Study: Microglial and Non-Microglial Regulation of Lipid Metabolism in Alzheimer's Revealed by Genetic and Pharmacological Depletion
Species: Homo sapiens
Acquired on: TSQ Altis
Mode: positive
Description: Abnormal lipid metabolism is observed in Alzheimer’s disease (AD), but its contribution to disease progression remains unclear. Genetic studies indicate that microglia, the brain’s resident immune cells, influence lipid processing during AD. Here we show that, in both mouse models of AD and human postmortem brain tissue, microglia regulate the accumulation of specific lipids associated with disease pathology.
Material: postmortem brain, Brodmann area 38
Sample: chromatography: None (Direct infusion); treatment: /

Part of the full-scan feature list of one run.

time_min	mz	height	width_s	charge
0.23	534.3	1.8e5	5	-
0.23	589.0	1.8e5	5	-
0.23	580.7	1.2e5	10	-
0.23	517.8	8.4e4	5	-
0.24	323.1	9.2e5	5	-
0.24	414.2	8.0e5	4	-
0.24	212.1	6.5e5	3	-
0.24	547.4	5.5e5	14	-
0.24	549.4	4.4e5	3	-
0.24	550.4	4.1e5	4	-
0.24	417.2	3.1e5	3	-
0.24	226.1	2.9e5	14	-
0.24	208.0	1.8e5	3	-
0.24	501.3	1.7e5	6	-
0.24	464.4	1.2e5	3	-
0.25	409.3	1.0e6	3	1
0.25	306.1	8.2e5	3	-
0.25	307.1	6.8e5	3	-
0.25	551.3	5.3e5	4	-
0.25	493.3	2.8e5	5	1
0.25	583.1	2.7e5	7	-
0.25	403.2	2.4e5	3	-
0.25	462.3	1.9e5	7	-
0.25	452.3	1.5e5	3	-
0.25	490.1	1.5e5	6	-
0.25	378.2	1.2e5	4	-
0.27	455.2	1.0e6	3	1
0.27	359.1	8.2e5	5	-
0.27	487.2	8.2e5	3	-
0.27	486.4	8.1e5	3	-
0.27	322.1	7.5e5	3	-
0.27	538.8	3.0e5	5	-
0.27	578.3	2.6e5	17	-
0.27	584.2	2.1e5	5	-
0.27	527.6	1.6e5	14	-
0.27	412.2	8.6e4	6	-
0.28	375.3	6.1e5	3	-
0.28	457.3	5.8e5	3	-
0.28	458.3	3.6e5	3	-
0.28	544.4	3.4e5	14	-
0.28	459.2	3.1e5	3	1
0.28	545.3	2.9e5	22	-
0.28	583.6	2.2e5	6	-
0.28	408.2	2.1e5	3	-
0.28	238.1	2.0e5	3	-
0.28	534.0	1.8e5	6	-
0.28	512.3	1.6e5	4	-
0.29	311.2	3.0e6	3	-
0.29	312.2	1.2e6	3	-
0.29	432.3	1.1e6	3	1
0.29	209.0	7.8e5	5	-
0.29	532.3	6.2e5	3	-
0.29	531.3	5.7e5	4	-
0.29	530.4	4.8e5	4	-
0.29	399.2	3.6e5	3	-
0.29	539.3	3.4e5	8	-
0.29	472.2	3.4e5	4	-
0.29	260.1	3.0e5	3	-
0.29	439.2	2.8e5	3	-
0.29	314.2	1.9e5	3	-
0.29	572.3	1.5e5	7	-
0.29	505.4	9.4e4	15	-
0.31	414.2	1.3e6	4	1
0.31	413.3	1.2e6	3	-
0.31	518.3	1.1e6	3	-
0.31	519.2	9.4e5	6	1
0.31	206.0	6.9e5	3	-
0.31	331.1	5.4e5	3	-
0.31	346.1	4.2e5	3	-
0.31	525.3	1.8e5	19	-
0.31	476.2	1.6e5	3	-
0.31	364.4	1.4e5	10	-
0.31	556.1	1.3e5	16	-
0.32	291.2	1.0e6	3	1
0.32	241.0	1.0e6	3	-
0.32	221.1	6.3e5	6	-
0.32	345.2	4.0e5	3	-
0.32	503.2	3.9e5	3	-
0.32	401.2	3.1e5	3	-
0.32	502.6	3.1e5	5	-
0.32	565.8	1.1e5	12	-
0.32	536.1	1.1e5	6	-
0.33	354.1	1.2e6	2	-
0.33	473.2	4.7e5	3	-
0.33	435.2	4.6e5	3	-
0.33	564.3	4.2e5	3	-
0.33	565.3	2.7e5	18	-
0.33	593.3	2.4e5	18	-
0.33	592.4	1.6e5	6	-
0.33	592.0	1.5e5	15	-
0.35	351.1	2.8e6	3	1
0.35	350.2	1.9e6	5	-
0.35	353.1	1.6e6	3	-
0.35	348.2	1.3e6	3	-
0.35	355.1	6.1e5	3	-
0.35	471.3	3.9e5	4	-
0.35	472.3	3.8e5	6	-
0.35	467.3	3.6e5	3	-
0.35	596.2	2.9e5	10	1
0.35	475.2	2.8e5	4	-
0.35	469.3	2.6e5	3	-
0.35	587.3	2.1e5	15	-
0.35	468.1	2.1e5	3	-
0.35	465.2	1.6e5	4	-
0.35	464.3	1.6e5	6	-
0.35	288.1	1.4e5	3	-
0.35	570.2	1.3e5	10	-
0.35	514.3	9.8e4	10	-
0.35	468.6	8.0e4	8	-
0.36	247.0	6.6e5	3	-
0.36	547.0	1.6e5	6	-
0.37	399.2	1.6e6	4	-
0.37	207.0	1.0e6	3	-
0.37	407.2	9.9e5	4	-
0.37	405.3	9.7e5	3	-
0.37	406.1	9.2e5	4	-
0.37	541.2	8.3e5	3	-
0.37	400.2	8.2e5	3	1
0.37	408.2	5.2e5	5	-
0.37	409.2	5.2e5	3	-
0.37	542.2	4.8e5	3	-
0.37	404.2	4.1e5	3	-
0.37	402.2	3.7e5	5	-
0.37	410.2	2.4e5	3	-
0.37	403.2	2.1e5	4	-
0.37	398.5	1.8e5	4	-
0.37	411.2	1.5e5	3	-
0.39	321.1	3.6e6	3	1
0.39	319.2	1.8e6	3	-
0.39	495.2	1.1e6	4	1
0.39	320.1	1.1e6	3	-
0.39	493.2	7.2e5	3	-
0.39	494.3	4.2e5	4	-
0.39	436.3	2.2e5	5	-
0.39	505.2	1.9e5	15	-
0.39	580.8	1.7e5	3	-
0.39	445.2	1.6e5	4	-
0.39	504.3	1.4e5	21	-
0.39	506.3	1.4e5	14	-
0.39	499.0	1.2e5	11	-
0.39	500.2	9.1e4	12	-
0.40	296.1	1.1e6	3	-
0.40	297.1	8.2e5	3	-
0.40	439.2	7.5e5	4	1
0.40	528.3	4.4e5	3	-
0.40	526.3	3.2e5	3	-
0.40	490.3	2.9e5	6	-
0.40	447.2	2.3e5	3	-
0.40	491.2	2.0e5	4	-
0.40	446.3	1.8e5	3	-
0.40	442.2	1.5e5	3	-
0.40	531.0	1.2e5	9	-
0.40	448.2	1.1e5	3	-
0.40	550.0	1.1e5	6	-
0.40	438.3	1.1e5	4	-
0.41	417.2	1.2e6	3	1
0.41	423.1	2.5e5	3	-
0.41	422.2	9.5e4	4	-
0.43	369.3	9.4e5	6	-
0.43	234.0	7.6e5	3	-
0.43	288.1	3.2e5	3	-
0.43	347.1	3.2e5	3	-
0.43	252.1	1.3e5	5	-
0.44	559.3	5.9e5	3	-
0.44	569.4	5.0e5	3	-
0.44	570.5	3.4e5	3	-
0.44	592.6	3.2e5	9	-
0.44	567.3	3.0e5	3	-
0.44	561.5	2.9e5	3	-
0.44	597.3	2.7e5	6	-
0.44	591.3	2.6e5	7	-
0.44	593.6	2.4e5	8	-
0.44	524.3	2.3e5	3	-
0.44	574.5	2.0e5	15	-
0.44	534.3	2.0e5	6	-
0.44	564.7	2.0e5	6	-
0.44	579.0	1.9e5	2	-
0.44	579.8	1.3e5	4	-
0.44	568.7	1.3e5	6	-
0.44	538.8	1.3e5	4	-
0.45	219.1	8.2e5	5	-
0.45	552.3	4.4e5	3	-
0.45	388.3	3.3e5	3	-
0.45	377.2	3.1e5	6	1
0.45	522.3	3.0e5	6	-
0.45	553.2	2.9e5	3	-
0.45	594.2	2.8e5	5	-
0.45	375.2	2.7e5	6	-
0.45	380.2	2.7e5	3	-
0.45	550.5	2.5e5	6	-
0.45	395.2	1.9e5	3	-
0.45	384.1	1.4e5	3	-
0.45	466.1	1.1e5	6	-
0.45	528.5	9.0e4	4	-
0.45	390.1	8.3e4	6	-
0.47	581.7	3.8e5	5	-
0.47	596.5	3.4e5	5	-
0.47	588.9	3.1e5	8	-
0.47	586.0	2.9e5	17	-
0.47	580.2	2.7e5	6	-
0.47	590.6	2.7e5	6	-
0.47	585.6	2.4e5	10	-
0.48	265.1	1.0e6	3	1
0.48	218.1	9.5e5	4	-
0.48	257.1	9.4e5	3	1
0.48	214.1	8.1e5	3	-
0.48	405.2	5.4e5	3	1
0.48	253.1	5.4e5	3	-
0.48	293.1	4.7e5	3	1
0.48	221.1	4.4e5	3	1
0.48	306.1	4.1e5	3	-
0.48	291.1	3.5e5	3	-
0.48	206.0	3.2e5	5	-
0.48	242.1	3.2e5	3	-
0.48	231.1	3.2e5	3	-
0.48	240.1	2.5e5	3	-
0.48	252.1	2.3e5	3	-
0.48	315.1	2.2e5	4	-
0.48	210.0	2.0e5	4	-
0.48	320.1	2.0e5	3	-
0.48	272.2	1.8e5	3	-
0.48	228.1	1.8e5	3	-
0.48	403.2	1.7e5	8	-
0.48	354.1	1.5e5	5	-
0.48	236.0	1.3e5	4	-
0.48	202.0	1.3e5	4	-
0.48	224.0	1.1e5	5	-
0.48	208.0	1.0e5	4	-
0.49	321.1	3.3e6	4	1
0.49	277.0	2.9e6	4	1
0.49	326.3	2.5e6	4	-
0.49	333.2	1.9e6	5	1
0.49	285.0	1.7e6	4	1
0.49	327.2	1.4e6	5	1
0.49	281.1	1.4e6	4	1
0.49	311.1	9.8e5	2	-
0.49	416.2	9.6e5	5	1
0.49	275.1	7.5e5	3	-
0.49	283.1	6.2e5	3	-
0.49	297.1	5.7e5	4	-
0.49	432.3	5.5e5	4	1
0.49	340.3	5.1e5	4	-
0.49	313.1	4.5e5	3	1
0.49	343.1	4.2e5	3	1
0.49	276.1	4.1e5	2	-
0.49	319.1	4.0e5	4	-
0.49	312.2	4.0e5	3	-
0.49	303.1	4.0e5	4	-
0.49	339.1	3.7e5	4	-
0.49	302.1	3.6e5	4	-
0.49	307.1	3.3e5	3	1
0.49	543.3	3.1e5	8	-
0.49	341.2	3.1e5	4	-
0.49	419.2	2.9e5	3	1
0.49	431.4	2.7e5	3	-
0.49	421.2	2.6e5	3	-
0.49	325.1	2.5e5	4	-
0.49	447.2	2.4e5	3	-
0.49	453.2	2.4e5	3	-
0.49	423.2	2.3e5	3	-
0.49	448.2	2.0e5	3	-
0.49	449.2	1.9e5	3	-
0.49	345.1	1.8e5	5	-
0.49	300.2	1.8e5	3	-
0.49	514.2	1.7e5	4	-
0.49	438.3	1.4e5	3	-
0.49	484.7	1.4e5	4	-
0.49	460.1	1.2e5	5	-
0.49	346.2	1.2e5	4	-
0.49	486.1	1.2e5	6	-
0.49	310.1	1.0e5	4	-
0.49	540.0	8.2e4	8	-
0.51	348.2	7.6e5	4	-
0.51	361.2	7.1e5	5	1
0.51	363.2	6.4e5	5	-
0.51	557.2	5.5e5	5	-
0.51	558.2	4.1e5	5	-
0.51	331.1	3.6e5	5	-
0.51	371.2	2.7e5	4	-
0.51	357.1	2.4e5	4	-
0.51	372.2	2.0e5	3	-
0.51	451.2	1.8e5	2	-
0.51	336.1	1.6e5	3	-
0.51	464.2	1.3e5	3	-
0.51	374.2	1.2e5	5	-
0.51	559.7	1.0e5	8	-
0.52	519.3	6.0e5	5	-
0.52	518.3	3.9e5	7	-
0.52	566.3	3.8e5	7	-
0.52	538.3	3.6e5	4	-
0.52	548.2	3.1e5	4	-
0.52	559.2	2.9e5	6	-
0.52	593.0	2.9e5	3	-
0.52	540.4	2.8e5	4	-
0.52	560.3	2.7e5	9	-
0.52	561.9	2.6e5	5	-
0.52	575.3	2.5e5	4	-
0.52	599.0	2.4e5	27	-
0.52	509.3	2.2e5	5	-
0.52	598.2	2.1e5	18	1
0.52	577.0	2.0e5	7	-
0.52	507.9	1.9e5	9	1
0.52	573.0	1.8e5	14	-
0.52	556.3	1.7e5	6	-
0.52	523.8	1.5e5	4	-
0.52	514.9	1.0e5	9	-
0.52	530.7	1.0e5	8	-
0.53	242.2	4.4e5	3	-
0.53	244.1	3.8e5	3	-
0.53	541.2	3.7e5	8	-
0.53	206.0	2.8e5	3	-
0.53	256.1	8.5e4	3	-
0.55	425.3	9.1e5	3	1
0.55	367.1	7.6e5	3	-
0.55	393.2	6.4e5	3	1
0.55	437.2	5.0e5	3	-
0.55	439.2	4.3e5	3	-
0.55	554.3	3.5e5	5	-
0.55	528.2	3.0e5	5	-
0.55	551.1	2.9e5	5	-
0.55	527.3	2.4e5	5	-
0.55	583.9	2.3e5	4	-
0.55	395.2	2.2e5	3	-
0.55	405.2	2.2e5	3	-
0.55	556.7	2.0e5	20	-
0.55	556.0	1.8e5	10	-
0.55	494.3	1.8e5	4	-
0.55	370.3	1.6e5	3	-
0.55	373.1	1.6e5	7	-
0.55	534.3	1.5e5	9	-
0.55	499.4	1.4e5	8	-
0.55	557.7	1.4e5	12	-
0.55	415.3	1.3e5	7	-
0.55	410.9	1.2e5	4	-
0.55	392.2	1.2e5	6	-
0.55	500.3	1.2e5	7	-
0.55	418.2	1.1e5	3	-
0.55	504.6	1.1e5	3	-
0.55	446.2	9.7e4	3	-
0.55	398.2	8.9e4	4	-
0.55	417.5	8.9e4	3	-
0.55	480.2	8.2e4	8	-
0.59	496.3	3.6e5	6	1
0.59	569.2	3.6e5	4	-
0.59	588.4	3.2e5	6	-
0.59	540.3	3.1e5	4	-
0.59	539.3	3.0e5	4	-
0.59	461.3	2.8e5	3	1
0.59	441.2	2.1e5	6	-
0.59	529.6	1.9e5	8	-
0.59	463.3	1.9e5	3	-
0.59	449.2	1.9e5	6	-
0.59	554.8	1.8e5	2	-
0.59	503.3	1.6e5	3	-
0.59	443.2	1.3e5	6	1
0.59	479.2	1.3e5	16	-
0.59	471.2	1.3e5	6	-
0.59	448.2	1.3e5	6	-
0.59	478.4	1.2e5	5	-
0.59	499.1	1.1e5	2	-
0.59	495.2	1.1e5	11	-
0.59	440.3	1.0e5	2	-
0.59	484.2	1.0e5	6	-
0.59	447.3	9.7e4	8	-
0.59	515.6	9.1e4	11	-
0.59	432.1	7.9e4	2	-
0.60	435.2	1.7e5	3	-
0.60	445.2	1.2e5	6	-
0.60	431.1	1.0e5	6	-
0.60	433.1	9.9e4	3	-
0.60	458.1	8.2e4	10	-
0.61	553.3	1.4e6	3	1
0.61	563.3	5.1e5	6	-
0.61	467.3	3.9e5	5	1
0.61	565.2	2.9e5	4	-
0.61	577.5	2.8e5	4	-
0.61	569.9	2.7e5	4	-
0.61	574.4	2.4e5	4	-
0.61	428.3	2.3e5	3	-
0.61	561.8	2.1e5	5	1
0.61	510.3	2.1e5	3	-
0.61	586.6	2.1e5	6	-
0.61	429.2	2.0e5	3	-
0.61	573.5	1.7e5	17	-
0.61	579.8	1.3e5	10	-
0.61	528.5	1.1e5	8	-
0.61	466.3	9.1e4	6	-
0.61	374.2	8.6e4	3	-
0.63	239.1	2.1e6	3	-
0.63	234.0	7.1e5	3	-
0.63	244.0	4.3e5	3	-
0.63	255.1	4.0e5	3	-
0.63	247.1	3.7e5	3	-
0.63	242.1	3.4e5	6	-
0.63	590.9	1.5e5	17	-
0.63	248.1	1.5e5	4	-
0.63	258.1	1.3e5	3	-
0.65	407.2	4.3e5	4	-
0.65	413.2	4.0e5	3	-
0.65	517.3	2.5e5	6	-
